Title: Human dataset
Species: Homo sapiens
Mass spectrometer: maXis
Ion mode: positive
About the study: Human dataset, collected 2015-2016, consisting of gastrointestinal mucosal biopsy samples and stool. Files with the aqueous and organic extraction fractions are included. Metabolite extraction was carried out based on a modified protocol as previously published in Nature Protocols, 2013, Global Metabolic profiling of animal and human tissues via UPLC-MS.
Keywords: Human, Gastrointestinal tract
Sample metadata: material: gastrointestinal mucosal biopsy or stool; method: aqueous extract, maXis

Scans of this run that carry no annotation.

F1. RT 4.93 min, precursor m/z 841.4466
110.071[51.4],
120.077[26.0],
127.085[22.9],
129.101[44.0],
155.080[20.2],
159.090[46.8],
166.061[30.6],
187.106[21.8],
199.105[19.8],
209.139[23.9],
213.085[33.4],
217.084[30.1],
220.104[36.2],
227.125[25.7],
229.113[23.1],
237.132[100.0],
238.138[29.2],
240.134[23.9],
245.082[21.1],
247.125[30.6],
251.151[30.8],
350.216[58.0],
351.217[27.7],
362.163[23.9],
371.694[23.5],
433.252[25.1],
441.220[20.0],
451.261[47.0],
458.254[20.9],
471.268[23.3],
502.269[22.0],
563.272[20.0],
596.318[20.7],
598.318[23.1],
607.306[23.7],
622.024[20.5]

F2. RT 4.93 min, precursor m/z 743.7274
110.070[38.5],
120.080[35.1],
129.101[100.0],
131.077[24.0],
159.091[38.9],
169.133[22.6],
173.040[25.5],
173.090[52.5],
186.121[72.4],
187.071[26.8],
187.104[30.4],
197.127[24.0],
201.125[48.5],
209.133[27.4],
213.084[33.6],
213.120[31.9],
215.137[23.0],
217.080[51.1],
226.155[21.7],
229.121[25.1],
232.138[33.2],
240.137[49.8],
258.144[66.6],
268.163[25.1],
284.120[28.5],
286.174[27.0],
295.140[22.1],
296.150[22.3],
300.167[24.5],
318.174[21.7],
359.192[21.7],
399.148[22.3],
402.238[29.2],
430.224[25.8],
443.193[21.9],
659.342[92.3]

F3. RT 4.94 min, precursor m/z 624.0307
393.970[2.6],
413.975[2.5],
455.985[2.6],
475.991[2.8],
477.987[5.3],
540.004[13.4],
558.016[4.0],
622.029[100.0],
624.033[2.3]

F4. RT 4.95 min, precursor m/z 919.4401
110.071[21.9],
129.101[33.7],
158.092[16.1],
159.075[17.9],
168.062[15.4],
169.097[15.9],
184.106[14.3],
186.085[33.6],
187.069[42.6],
187.096[17.8],
201.099[16.5],
203.099[14.6],
209.137[16.8],
212.102[61.3],
226.121[15.1],
226.152[18.1],
229.127[33.9],
238.118[15.8],
242.108[15.1],
244.130[16.4],
255.085[17.1],
258.109[60.0],
259.108[20.7],
283.140[59.5],
308.170[14.9],
317.182[20.8],
328.166[16.1],
351.197[18.4],
371.187[34.6],
396.223[17.2],
397.206[57.7],
401.201[19.2],
414.232[100.0],
415.240[40.2],
544.244[16.2],
657.331[16.4]

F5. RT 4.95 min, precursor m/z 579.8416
110.071[100.0],
120.080[33.4],
127.086[47.3],
129.099[62.3],
136.072[76.2],
142.096[27.4],
144.079[50.9],
155.081[34.9],
159.090[56.9],
159.112[48.4],
166.065[27.4],
166.089[37.4],
167.047[31.0],
169.098[64.1],
173.125[37.0],
177.106[31.7],
185.094[39.1],
187.106[53.8],
189.077[34.2],
200.138[28.5],
201.121[57.3],
208.163[27.1],
209.090[33.8],
213.084[29.5],
217.087[44.5],
227.085[32.7],
243.124[33.4],
244.092[32.4],
253.164[51.6],
283.167[33.4],
324.187[27.8],
348.202[27.1],
444.246[33.4],
485.299[30.2],
527.568[27.4],
535.786[28.8]

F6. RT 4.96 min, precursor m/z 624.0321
393.969[2.7],
413.976[2.4],
455.986[2.9],
475.992[3.1],
477.987[4.5],
540.004[12.1],
541.006[2.2],
558.014[4.3],
622.029[100.0],
624.032[2.6]

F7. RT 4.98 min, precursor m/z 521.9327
104.052[64.7],
120.080[31.1],
126.054[17.9],
129.101[59.0],
141.065[19.0],
146.063[18.5],
153.064[19.6],
157.135[18.4],
158.090[18.2],
159.077[17.0],
171.076[61.2],
173.126[100.0],
174.059[38.5],
175.091[19.3],
175.118[28.1],
199.177[19.3],
201.069[41.3],
201.120[26.2],
203.064[23.9],
211.103[20.7],
219.079[67.8],
220.080[21.5],
226.115[17.0],
231.059[18.8],
247.075[84.6],
272.135[35.5],
289.157[25.3],
298.135[18.1],
314.157[26.2],
316.094[22.3],
334.105[17.9],
355.273[17.3],
402.241[22.4],
403.250[18.7],
431.178[25.4],
446.271[19.0]

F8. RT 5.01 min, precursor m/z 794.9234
129.102[51.5],
131.079[52.7],
157.097[34.8],
159.077[73.7],
173.092[56.8],
183.113[93.3],
185.129[33.3],
186.123[84.4],
201.121[59.9],
214.118[50.2],
217.081[48.8],
226.119[30.6],
229.118[75.9],
245.077[83.5],
254.148[45.6],
258.143[100.0],
267.071[28.8],
313.148[62.8],
314.155[32.0],
331.157[36.4],
341.181[69.2],
344.144[33.4],
359.194[28.3],
362.155[40.6],
367.199[29.9],
372.200[40.9],
412.218[96.3],
430.228[94.9],
444.244[29.1],
471.267[38.9],
481.274[31.4],
498.293[32.0],
515.315[30.8],
543.310[77.0],
544.315[31.2],
613.328[29.9]

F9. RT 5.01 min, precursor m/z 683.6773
120.079[100.0],
129.101[34.1],
132.077[19.0],
136.073[22.8],
141.065[18.9],
146.118[21.4],
153.103[19.0],
157.133[22.3],
171.110[53.1],
183.148[19.4],
185.093[18.2],
187.109[17.7],
191.112[18.2],
197.103[17.3],
201.120[17.5],
207.114[55.0],
213.086[26.6],
217.129[28.2],
219.112[24.0],
226.117[19.6],
226.154[23.2],
238.122[18.7],
242.156[20.1],
244.093[21.1],
251.152[24.9],
311.169[24.0],
312.154[27.7],
328.148[17.7],
341.118[20.1],
431.247[21.1],
446.277[27.5],
482.261[18.3],
513.216[25.6],
558.273[18.9],
616.377[26.1],
642.284[17.3]

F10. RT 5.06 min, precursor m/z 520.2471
101.070[5.1],
110.070[32.2],
120.080[22.3],
135.067[6.4],
136.075[57.7],
137.076[3.1],
159.092[3.0],
162.101[5.9],
166.060[13.5],
174.089[9.6],
176.106[4.8],
192.101[14.3],
193.100[11.3],
207.122[14.9],
212.117[4.8],
217.102[3.1],
217.133[4.8],
219.111[5.8],
235.118[42.3],
236.120[3.6],
237.122[100.0],
238.125[15.4],
247.122[3.9],
257.139[19.7],
258.140[5.8],
263.103[5.7],
265.116[7.9],
283.141[4.4],
285.133[16.9],
311.137[3.4],
364.175[7.6],
382.148[3.8],
382.183[11.5],
383.150[3.4],
400.162[8.9],
497.211[5.2]

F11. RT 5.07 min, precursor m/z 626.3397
110.068[8.6],
120.081[13.0],
129.101[10.5],
133.085[5.7],
144.077[5.7],
158.089[6.4],
166.083[4.4],
173.126[4.2],
177.110[5.3],
201.126[5.0],
214.153[7.0],
226.117[4.0],
228.140[4.2],
237.122[4.1],
244.089[5.6],
289.946[6.3],
290.922[4.2],
397.212[5.8],
398.231[4.1],
413.979[7.8],
415.978[5.6],
431.189[3.9],
462.701[5.2],
479.984[4.6],
512.285[4.2],
540.007[4.8],
541.004[9.6],
542.008[4.1],
556.269[5.6],
559.020[7.3],
601.329[4.1],
607.790[4.4],
622.026[9.2],
623.031[100.0],
624.031[31.1],
626.348[30.3]

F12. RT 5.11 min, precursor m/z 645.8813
101.072[22.9],
110.073[30.5],
120.081[51.6],
129.100[88.9],
133.085[99.1],
136.073[33.7],
142.063[18.8],
143.117[26.9],
144.074[100.0],
155.098[34.8],
156.103[26.7],
166.087[57.0],
168.103[20.6],
173.124[35.1],
177.112[91.2],
187.108[26.9],
188.098[43.9],
201.118[33.7],
205.098[26.7],
207.116[19.0],
213.086[34.6],
224.097[29.0],
226.116[20.1],
226.156[43.7],
232.126[28.3],
235.122[29.2],
247.141[21.3],
259.110[21.3],
265.164[29.9],
266.155[21.0],
279.134[22.4],
285.161[22.2],
339.198[21.5],
341.211[19.7],
375.177[19.5],
609.277[19.0]

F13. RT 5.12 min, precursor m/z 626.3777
102.068[6.1],
110.070[6.3],
111.070[6.6],
120.079[10.3],
121.085[6.4],
125.993[5.6],
129.102[20.1],
133.086[20.6],
136.075[5.5],
138.087[5.0],
167.103[6.8],
173.128[5.3],
177.110[8.1],
200.141[8.0],
213.085[5.5],
299.132[5.1],
331.951[10.4],
372.972[5.0],
393.964[6.9],
394.972[7.8],
395.964[5.0],
413.974[4.8],
414.980[5.4],
416.972[8.7],
440.179[4.8],
475.988[5.1],
476.988[4.9],
478.989[9.1],
540.004[9.7],
541.006[17.7],
542.010[5.6],
559.004[6.6],
622.023[8.1],
623.030[100.0],
623.153[6.3],
624.034[72.2]

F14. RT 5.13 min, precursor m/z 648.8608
104.052[34.7],
110.071[45.6],
120.080[62.3],
120.107[33.3],
127.085[51.4],
129.101[93.6],
133.084[47.3],
136.075[52.4],
143.121[51.0],
144.079[44.6],
155.081[39.8],
156.079[42.5],
159.092[30.6],
166.086[50.4],
168.113[32.7],
173.128[33.3],
177.114[48.0],
187.109[37.8],
187.141[30.3],
188.103[44.2],
199.106[67.4],
201.124[32.3],
214.093[30.3],
226.153[39.1],
227.123[40.2],
258.157[35.7],
331.135[43.9],
354.192[31.0],
375.151[31.0],
395.159[32.7],
407.147[31.3],
412.281[31.6],
494.278[36.7],
568.258[30.6],
580.313[34.7],
648.861[100.0]

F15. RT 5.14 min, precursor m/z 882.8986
129.102[19.3],
136.074[11.9],
158.043[16.8],
173.127[9.8],
185.129[11.5],
201.124[13.3],
203.065[12.3],
231.062[28.0],
250.123[24.6],
251.125[7.8],
256.164[16.6],
273.073[41.8],
355.233[12.0],
370.090[8.8],
388.100[100.0],
389.102[16.0],
414.131[8.5],
438.184[14.1],
455.184[11.1],
456.181[7.8],
473.190[45.7],
474.195[9.0],
501.186[86.7],
502.188[22.9],
572.222[96.7],
573.226[33.2],
574.225[11.5],
582.240[12.5],
643.260[80.9],
644.267[28.9],
696.283[22.4],
756.348[29.3],
757.346[10.7],
758.351[7.9],
811.310[19.6],
812.310[12.7]

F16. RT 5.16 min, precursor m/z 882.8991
129.101[14.0],
147.112[8.7],
158.045[36.1],
185.127[9.1],
203.066[9.1],
213.157[8.0],
231.061[40.9],
250.123[12.2],
256.166[21.3],
273.073[29.5],
298.139[8.9],
342.096[7.9],
355.232[8.4],
360.107[8.9],
370.094[10.6],
388.100[99.2],
389.105[15.1],
390.105[8.8],
438.186[12.6],
473.192[36.6],
474.195[12.5],
483.171[11.0],
501.186[88.5],
502.189[25.6],
525.218[12.3],
572.225[100.0],
573.227[21.9],
582.240[15.2],
583.239[8.6],
643.260[53.4],
644.263[24.2],
696.286[10.3],
756.342[20.3],
811.316[23.0],
812.314[8.6],
855.416[9.9]

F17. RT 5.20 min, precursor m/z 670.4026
102.069[20.8],
110.074[13.5],
120.079[48.0],
124.081[28.6],
127.085[16.3],
129.101[37.1],
132.081[14.8],
132.104[15.0],
133.085[64.1],
136.073[38.9],
146.090[13.1],
152.057[18.2],
155.097[16.9],
168.101[13.9],
177.109[32.8],
197.122[13.1],
199.105[15.2],
199.127[15.5],
200.137[20.8],
202.126[15.2],
203.133[15.0],
204.136[17.8],
209.091[15.4],
213.086[14.2],
226.153[20.1],
240.135[15.0],
264.141[15.4],
274.107[13.7],
281.106[17.1],
350.086[15.9],
468.198[13.7],
471.291[12.8],
540.001[16.3],
622.028[100.0],
623.026[69.1],
634.292[13.5]

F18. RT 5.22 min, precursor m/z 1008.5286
129.101[59.9],
130.106[27.2],
136.074[32.7],
159.085[54.1],
173.128[24.5],
187.072[24.3],
203.140[52.9],
213.118[25.2],
244.093[57.0],
258.110[33.8],
258.140[45.0],
284.122[27.2],
313.145[23.6],
315.130[72.8],
343.159[33.3],
344.143[25.7],
346.169[26.8],
359.195[45.0],
412.217[49.3],
428.208[23.9],
430.226[51.1],
431.228[32.2],
446.224[48.2],
525.300[39.2],
527.290[30.4],
543.310[100.0],
587.233[25.9],
729.385[45.5],
735.889[41.0],
736.380[27.0],
742.364[23.2],
841.432[28.6],
843.404[23.4],
914.496[29.1],
943.244[29.7],
1008.536[23.6]

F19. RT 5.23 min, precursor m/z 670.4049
120.078[23.5],
129.101[46.5],
130.106[15.4],
132.105[19.9],
133.084[22.4],
136.073[40.1],
141.102[18.7],
155.079[16.4],
159.078[16.3],
159.114[19.3],
167.092[19.4],
169.097[15.5],
169.133[17.0],
173.131[15.2],
183.108[13.3],
185.090[14.4],
201.123[14.4],
205.097[15.7],
213.088[21.7],
223.162[14.1],
224.097[17.3],
240.129[14.2],
243.142[17.3],
244.092[20.8],
247.108[13.8],
266.117[13.6],
273.147[14.2],
323.205[15.8],
341.150[18.4],
359.159[13.3],
453.218[18.7],
543.257[13.3],
599.275[18.7],
622.028[100.0],
623.029[54.7],
627.326[13.3]

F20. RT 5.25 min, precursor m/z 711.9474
102.060[34.8],
110.073[42.8],
120.085[50.7],
129.106[100.0],
133.091[98.7],
136.082[25.9],
139.089[20.8],
144.081[48.9],
149.081[17.2],
155.102[16.8],
156.083[18.9],
166.095[29.7],
169.102[17.3],
169.140[29.9],
173.134[18.0],
177.118[81.2],
183.118[19.2],
186.126[27.0],
187.078[21.9],
187.149[27.4],
188.110[31.4],
197.132[25.6],
203.072[22.1],
210.121[20.1],
213.095[27.1],
215.149[27.4],
221.143[21.3],
229.118[26.9],
232.134[17.2],
240.140[19.6],
251.112[20.5],
251.160[32.8],
260.116[29.8],
512.311[21.2],
535.307[21.6],
661.420[18.1]

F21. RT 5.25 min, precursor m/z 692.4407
102.071[54.0],
110.076[29.8],
120.084[74.5],
127.092[18.7],
129.107[100.0],
133.090[45.8],
136.080[23.5],
158.046[23.2],
159.095[19.0],
173.134[21.8],
175.125[33.5],
177.119[78.5],
178.121[18.7],
181.105[24.3],
183.123[18.7],
186.129[25.5],
187.079[31.8],
187.113[26.7],
199.118[35.5],
207.119[28.7],
210.130[18.5],
213.095[23.8],
226.162[20.2],
255.154[28.8],
258.117[20.2],
266.140[26.3],
267.115[19.0],
267.190[22.7],
272.184[21.5],
343.219[56.7],
349.219[19.5],
357.196[25.3],
523.238[25.7],
602.041[20.3],
630.301[31.3],
689.408[22.5]

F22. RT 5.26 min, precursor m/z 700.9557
102.058[16.9],
104.056[23.1],
110.074[38.7],
120.084[34.1],
129.106[100.0],
130.109[14.8],
133.090[17.3],
136.081[58.8],
149.079[22.4],
157.065[13.6],
175.124[20.0],
177.116[18.5],
186.129[33.3],
187.150[49.6],
197.134[16.5],
200.144[18.8],
201.129[27.4],
209.097[17.9],
213.092[14.9],
214.162[13.9],
215.146[38.3],
233.170[14.4],
239.155[14.1],
240.142[18.2],
243.087[14.0],
244.101[32.1],
260.114[70.0],
261.165[15.6],
300.129[24.1],
304.124[17.0],
357.189[15.4],
373.199[23.8],
383.170[17.6],
604.404[29.8],
630.340[17.2],
668.928[27.3]

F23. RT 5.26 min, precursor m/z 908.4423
129.107[25.6],
130.055[13.2],
171.154[13.3],
185.135[13.7],
185.172[13.4],
203.074[14.6],
226.127[11.1],
231.069[42.1],
255.154[16.5],
256.175[27.0],
272.178[15.3],
273.079[28.9],
284.209[12.0],
342.106[11.8],
343.222[30.2],
344.221[11.2],
355.248[11.4],
360.117[15.8],
370.103[15.4],
388.111[100.0],
389.116[15.0],
455.194[13.7],
458.253[22.8],
473.201[40.1],
474.205[20.7],
501.199[73.2],
502.206[20.3],
572.239[99.5],
573.240[19.4],
643.279[39.9],
644.282[15.8],
701.345[17.4],
756.365[26.5],
856.438[15.5],
884.900[14.9],
905.440[13.7]

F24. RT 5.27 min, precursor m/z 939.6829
102.062[9.9],
104.059[18.0],
129.109[45.5],
136.084[10.2],
149.082[21.2],
157.108[8.4],
175.129[8.3],
185.104[10.2],
186.133[9.4],
187.154[33.4],
197.139[10.4],
201.135[22.1],
215.151[43.2],
229.132[14.0],
242.165[7.8],
243.094[11.7],
243.148[19.4],
244.105[13.8],
260.121[100.0],
261.173[10.2],
282.126[8.1],
300.136[17.6],
344.199[12.1],
357.191[10.0],
360.248[7.9],
373.211[25.7],
374.211[13.6],
401.190[9.1],
520.286[13.1],
526.345[10.1],
668.943[8.7],
669.446[12.0],
732.992[8.4],
797.031[7.9],
797.537[11.8],
798.034[7.8]

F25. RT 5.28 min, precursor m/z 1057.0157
104.058[25.2],
120.087[7.7],
129.109[45.9],
149.082[31.5],
175.128[10.1],
187.154[27.5],
188.158[8.3],
201.134[23.9],
215.151[35.9],
217.094[8.5],
229.131[9.7],
232.124[8.7],
243.094[11.9],
243.148[11.5],
244.106[12.5],
260.121[100.0],
261.125[18.2],
261.174[11.0],
262.116[9.8],
287.189[9.7],
300.136[22.6],
342.223[8.9],
344.199[18.5],
357.197[8.5],
373.211[35.1],
374.213[13.8],
383.177[13.8],
401.189[21.3],
411.285[8.5],
520.285[13.1],
604.423[7.8],
619.361[10.3],
675.427[12.8],
872.540[10.2],
1017.122[13.2],
1018.136[8.9]

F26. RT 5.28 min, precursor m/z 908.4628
110.078[15.7],
120.087[35.3],
129.111[27.8],
136.085[20.8],
138.061[22.4],
141.113[17.8],
155.091[18.5],
158.054[29.0],
185.139[22.5],
187.154[22.0],
201.134[26.1],
212.114[22.3],
215.153[17.3],
227.112[17.6],
231.075[29.2],
251.163[16.6],
256.180[37.8],
272.187[20.4],
273.086[44.8],
343.227[43.2],
344.162[17.3],
370.110[18.2],
388.121[100.0],
389.119[27.2],
458.259[22.7],
473.213[39.3],
501.211[82.3],
502.207[16.1],
554.329[21.2],
572.253[98.9],
573.250[31.8],
643.296[62.2],
696.395[16.9],
756.372[42.0],
808.435[15.6],
884.923[17.6]

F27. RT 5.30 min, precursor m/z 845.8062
102.060[13.4],
104.057[23.8],
110.076[13.5],
120.086[15.4],
129.108[100.0],
136.081[35.4],
149.081[24.6],
175.126[14.3],
183.121[12.2],
185.100[11.9],
186.132[16.9],
187.152[48.7],
201.132[21.7],
214.164[16.2],
215.149[30.1],
229.129[13.7],
239.161[15.9],
240.145[15.6],
242.160[11.5],
243.091[14.1],
243.146[21.4],
260.118[86.4],
261.121[16.6],
261.172[19.2],
282.119[11.8],
300.132[22.9],
344.198[11.5],
373.206[34.1],
383.174[16.3],
401.185[13.9],
520.284[12.5],
668.937[21.4],
732.987[22.2],
733.488[15.9],
797.020[12.2],
797.526[11.2]

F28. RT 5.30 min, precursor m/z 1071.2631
101.075[11.3],
102.058[16.5],
104.057[22.5],
129.107[42.5],
149.080[30.2],
186.132[13.2],
187.151[27.8],
201.131[22.9],
212.114[13.0],
215.149[32.8],
229.128[17.2],
229.166[14.1],
232.124[21.9],
242.161[20.3],
243.088[13.5],
244.101[14.4],
260.117[100.0],
261.120[22.0],
286.118[16.6],
300.130[31.0],
344.196[20.8],
373.206[55.4],
374.215[20.1],
375.209[14.8],
383.173[15.6],
401.189[20.0],
411.174[11.7],
492.286[13.1],
501.323[13.0],
520.284[18.7],
521.290[13.7],
527.302[12.1],
666.412[12.4],
674.916[13.8],
731.970[11.8],
910.215[15.7]

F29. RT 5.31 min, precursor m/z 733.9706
120.085[49.6],
129.108[65.2],
133.091[100.0],
136.081[40.7],
141.072[19.3],
144.084[38.7],
155.101[25.7],
157.104[16.1],
159.097[32.3],
166.098[25.4],
173.103[18.2],
177.120[34.6],
185.098[23.7],
185.137[17.0],
186.133[24.6],
187.159[16.1],
188.115[22.9],
199.138[24.6],
203.109[17.3],
210.128[29.3],
215.150[17.5],
219.158[19.8],
221.151[18.2],
226.168[18.6],
227.118[23.7],
229.127[16.7],
235.122[16.7],
240.145[24.3],
252.106[16.2],
257.146[19.7],
304.138[16.2],
339.249[16.2],
427.202[17.8],
527.252[18.1],
569.347[20.6],
693.970[18.7]

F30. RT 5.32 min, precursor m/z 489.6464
102.072[24.8],
103.074[9.4],
110.077[23.0],
117.097[9.7],
120.086[10.7],
124.086[25.0],
131.068[12.3],
133.093[100.0],
134.097[21.7],
137.072[12.0],
144.083[30.2],
145.023[10.7],
146.099[29.0],
147.051[9.9],
151.058[9.7],
155.105[11.0],
161.077[11.8],
166.098[10.9],
174.077[10.0],
177.120[46.4],
189.061[9.7],
191.072[9.6],
196.089[10.9],
208.075[10.5],
212.865[10.5],
216.141[11.2],
233.086[12.0],
239.165[9.4],
240.119[12.3],
254.155[10.2],
255.224[10.2],
313.223[13.6],
365.188[11.5],
372.200[11.7],
377.889[10.4],
456.285[11.3]

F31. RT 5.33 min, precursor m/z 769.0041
102.060[11.5],
104.057[11.3],
110.076[15.9],
120.086[45.0],
129.071[7.3],
129.108[100.0],
130.057[6.2],
136.082[34.1],
149.081[8.2],
155.088[7.1],
157.105[6.5],
159.098[16.6],
173.134[7.3],
186.132[11.6],
187.152[14.1],
195.120[6.8],
197.136[7.4],
200.147[7.0],
201.132[12.4],
209.100[7.1],
215.148[12.8],
216.105[6.2],
228.145[6.8],
229.129[6.2],
233.174[8.8],
240.108[14.3],
240.145[10.8],
243.091[6.3],
244.103[6.3],
249.133[6.4],
260.118[32.9],
261.172[8.2],
300.132[11.8],
358.170[9.0],
373.205[9.9],
401.185[8.2]

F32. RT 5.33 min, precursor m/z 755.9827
102.060[17.7],
110.076[17.1],
120.085[34.4],
127.092[18.9],
129.107[40.2],
130.054[15.8],
133.092[100.0],
134.094[25.8],
144.083[46.6],
146.104[18.8],
150.070[14.6],
155.093[14.3],
155.102[17.1],
166.094[50.0],
177.120[33.6],
182.098[17.1],
185.134[15.4],
187.120[19.1],
188.109[31.0],
201.128[14.3],
209.112[16.4],
210.127[20.9],
221.147[35.9],
227.120[14.2],
235.129[29.3],
241.090[16.4],
242.122[15.4],
259.104[22.4],
292.153[17.2],
330.078[19.8],
351.182[14.3],
412.225[16.6],
437.252[15.2],
507.304[15.4],
511.273[14.5],
524.275[14.5]

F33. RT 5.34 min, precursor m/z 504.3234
89.952[11.6],
102.072[11.5],
110.075[23.7],
114.086[10.7],
124.088[19.9],
125.007[10.4],
130.062[10.4],
133.092[100.0],
139.056[22.8],
144.083[49.5],
146.100[19.1],
152.064[20.8],
157.088[18.0],
166.098[33.2],
168.107[10.7],
171.116[13.1],
174.081[14.1],
177.121[47.1],
183.128[10.6],
196.091[15.0],
199.135[11.6],
214.210[11.9],
218.109[10.4],
219.126[15.4],
221.146[25.7],
227.113[11.0],
267.084[11.2],
290.119[10.7],
298.164[11.6],
382.136[10.6],
391.210[13.9],
391.275[10.4],
398.306[10.4],
437.266[13.5],
449.748[10.2],
484.933[12.5]

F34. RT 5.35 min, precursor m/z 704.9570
102.052[14.5],
104.050[14.8],
110.068[18.6],
120.077[20.2],
129.099[100.0],
130.101[9.6],
136.072[33.2],
141.097[9.3],
143.112[12.6],
149.070[11.0],
157.094[10.3],
169.129[12.0],
175.114[14.5],
181.093[11.5],
183.106[12.1],
186.119[18.0],
187.139[29.9],
195.107[10.2],
197.123[13.9],
201.118[15.6],
203.062[11.8],
209.087[11.7],
215.134[20.0],
225.119[9.9],
233.158[9.7],
240.127[14.3],
242.142[11.6],
244.085[12.4],
260.100[47.1],
300.111[13.3],
304.106[11.5],
373.180[18.6],
401.156[11.2],
604.368[16.9],
630.306[9.6],
669.390[11.1]

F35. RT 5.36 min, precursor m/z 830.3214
101.069[16.0],
102.051[8.6],
104.050[8.4],
110.068[11.9],
112.039[7.5],
120.077[44.9],
129.063[10.4],
129.099[100.0],
130.060[17.3],
136.072[30.0],
155.078[15.6],
159.087[25.6],
173.124[13.5],
184.106[7.5],
186.118[11.5],
201.080[13.2],
201.117[20.7],
212.098[13.5],
229.113[12.1],
233.158[8.8],
235.100[10.1],
240.091[35.5],
245.069[9.3],
249.115[8.5],
257.188[8.6],
258.104[14.4],
259.095[9.3],
261.153[14.8],
272.116[13.2],
300.111[9.4],
329.137[14.3],
358.145[17.2],
458.182[8.2],
480.267[9.4],
608.363[11.5],
803.378[7.9]

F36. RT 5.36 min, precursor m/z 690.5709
104.051[21.7],
110.068[33.1],
120.078[100.0],
121.080[15.1],
129.098[76.1],
130.105[13.7],
132.081[23.8],
133.084[15.8],
136.071[25.5],
159.089[19.7],
169.091[16.3],
171.109[20.4],
172.109[16.3],
181.091[14.6],
187.067[21.4],
200.098[15.3],
201.118[22.4],
203.095[14.1],
206.094[37.1],
207.114[36.2],
216.097[13.5],
225.098[16.2],
226.148[32.8],
228.130[13.7],
229.112[24.0],
237.118[23.5],
239.143[15.8],
251.115[46.1],
252.121[19.1],
257.192[19.7],
261.151[15.4],
279.109[25.5],
282.112[13.8],
282.136[20.2],
310.138[14.0],
344.167[15.7]

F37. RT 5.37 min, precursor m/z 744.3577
104.051[33.1],
110.067[54.4],
120.079[56.5],
127.084[19.4],
129.063[28.9],
129.097[100.0],
130.101[19.9],
136.070[71.1],
143.116[23.4],
155.078[27.5],
157.096[31.2],
159.089[49.3],
166.040[19.7],
166.084[20.6],
167.077[19.4],
171.109[39.8],
174.056[20.1],
177.106[30.8],
183.109[19.4],
187.139[33.3],
189.083[24.3],
189.115[36.5],
197.125[23.8],
213.082[19.4],
213.155[32.4],
230.141[22.2],
235.115[20.9],
237.123[31.5],
288.114[24.1],
355.163[19.4],
410.210[19.9],
502.196[23.4],
503.199[27.5],
552.784[19.5],
625.313[19.4],
674.718[20.4]

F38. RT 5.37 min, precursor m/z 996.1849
101.069[18.0],
102.053[14.5],
104.054[14.1],
110.068[33.4],
120.077[53.9],
129.061[24.1],
129.098[100.0],
129.129[13.6],
136.072[33.7],
141.100[14.3],
143.114[16.6],
159.085[32.2],
173.124[15.3],
175.070[13.8],
183.141[19.8],
201.086[19.3],
201.117[27.6],
207.109[15.4],
212.114[16.6],
214.118[21.1],
228.124[15.4],
231.094[14.5],
235.104[17.0],
240.091[28.2],
240.128[16.9],
243.146[18.4],
258.102[39.8],
329.137[37.7],
343.194[15.4],
358.146[19.1],
440.203[14.3],
593.305[20.6],
593.805[33.6],
594.309[17.0],
620.349[14.0],
993.791[15.3]

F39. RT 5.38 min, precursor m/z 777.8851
102.045[28.7],
110.059[40.5],
120.069[75.0],
129.051[26.5],
129.089[100.0],
133.071[85.7],
136.062[72.4],
144.061[42.4],
149.058[27.0],
159.074[60.1],
166.071[26.5],
169.080[26.7],
173.112[33.6],
177.093[36.9],
181.081[28.2],
186.076[26.9],
186.105[55.7],
187.125[53.1],
197.109[36.0],
200.117[24.3],
201.102[29.2],
203.045[36.1],
215.115[46.9],
217.065[25.8],
221.117[31.2],
229.093[35.0],
244.068[23.5],
260.081[85.7],
261.135[25.3],
300.087[24.0],
373.153[48.8],
510.771[26.9],
520.202[26.0],
602.317[24.2],
725.852[24.8],
760.813[23.4]

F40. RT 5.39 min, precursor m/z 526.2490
102.056[44.2],
120.069[12.1],
124.068[15.0],
133.072[100.0],
139.019[10.6],
144.061[33.7],
146.077[12.9],
155.082[41.6],
166.071[22.8],
174.055[14.6],
175.078[23.5],
177.093[68.1],
178.098[11.1],
181.086[10.3],
202.071[11.7],
221.115[20.3],
230.048[17.7],
231.078[10.5],
239.127[10.5],
301.808[11.4],
331.136[16.8],
333.814[10.3],
349.153[14.8],
393.171[15.3],
442.655[10.3],
451.772[10.3],
472.547[10.2],
481.212[16.1],
507.706[10.5]
